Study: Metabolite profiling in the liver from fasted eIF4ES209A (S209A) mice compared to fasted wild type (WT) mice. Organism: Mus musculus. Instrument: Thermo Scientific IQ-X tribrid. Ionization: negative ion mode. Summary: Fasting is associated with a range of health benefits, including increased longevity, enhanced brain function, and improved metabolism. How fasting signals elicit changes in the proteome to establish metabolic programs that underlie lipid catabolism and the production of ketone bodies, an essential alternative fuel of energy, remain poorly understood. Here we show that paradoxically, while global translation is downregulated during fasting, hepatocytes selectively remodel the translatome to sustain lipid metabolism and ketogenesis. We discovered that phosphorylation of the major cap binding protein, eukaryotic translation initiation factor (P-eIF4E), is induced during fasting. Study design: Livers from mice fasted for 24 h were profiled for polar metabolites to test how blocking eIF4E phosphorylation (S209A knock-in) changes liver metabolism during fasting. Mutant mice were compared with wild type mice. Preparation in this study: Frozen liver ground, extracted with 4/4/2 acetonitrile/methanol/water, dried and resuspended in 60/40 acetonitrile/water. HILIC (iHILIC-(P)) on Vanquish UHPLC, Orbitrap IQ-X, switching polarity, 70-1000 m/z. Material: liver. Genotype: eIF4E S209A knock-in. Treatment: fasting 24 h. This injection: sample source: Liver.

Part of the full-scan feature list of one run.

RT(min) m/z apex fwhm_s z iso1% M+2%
5.80 132.946 3.4e4 8 - - -
5.80 124.007 3.4e4 9 - - -
5.80 208.935 3.4e4 8 - - -
5.80 260.089 3.1e4 6 - - -
5.80 246.110 3.1e4 11 - - -
5.80 417.180 2.2e4 15 - - -
5.80 226.978 2.2e4 12 - - -
5.80 215.033 2.2e4 14 - - -
5.80 230.078 2.1e4 11 - - -
5.80 190.072 2.0e4 9 - - -
5.80 188.093 2.0e4 9 - - -
5.80 222.044 2.0e4 9 - - -
5.80 160.025 1.6e4 11 - - -
5.80 150.042 1.4e4 8 - - -
5.80 196.029 1.4e4 6 - - -
5.80 214.996 1.3e4 18 - - -
5.80 171.006 1.2e4 11 - - -
5.80 124.988 1.2e4 9 - - -
5.80 172.062 1.2e4 11 - - -
5.80 474.080 1.1e4 6 - - -
5.80 134.943 1.1e4 8 - - -
5.80 243.146 1.1e4 9 - - -
5.80 287.150 9.9e3 11 - - -
5.82 258.075 1.6e5 8 - - -
5.82 133.014 1.5e5 11 1 4 -
5.82 92.928 8.1e4 20 - - -
5.82 153.092 6.3e4 8 1 11 -
5.82 94.925 5.8e4 14 - - -
5.82 260.072 5.5e4 8 - - -
5.82 166.018 4.0e4 18 - - -
5.82 226.012 3.9e4 20 1 16 -
5.82 272.994 3.4e4 9 - - -
5.82 250.072 3.2e4 8 1 26 -
5.82 247.014 2.9e4 8 - - -
5.82 290.088 2.7e4 6 - - -
5.82 222.098 2.4e4 8 - - -
5.82 209.030 2.3e4 31 - - -
5.82 206.031 2.3e4 20 - - -
5.82 190.036 2.1e4 15 - - -
5.82 211.039 2.0e4 9 - - -
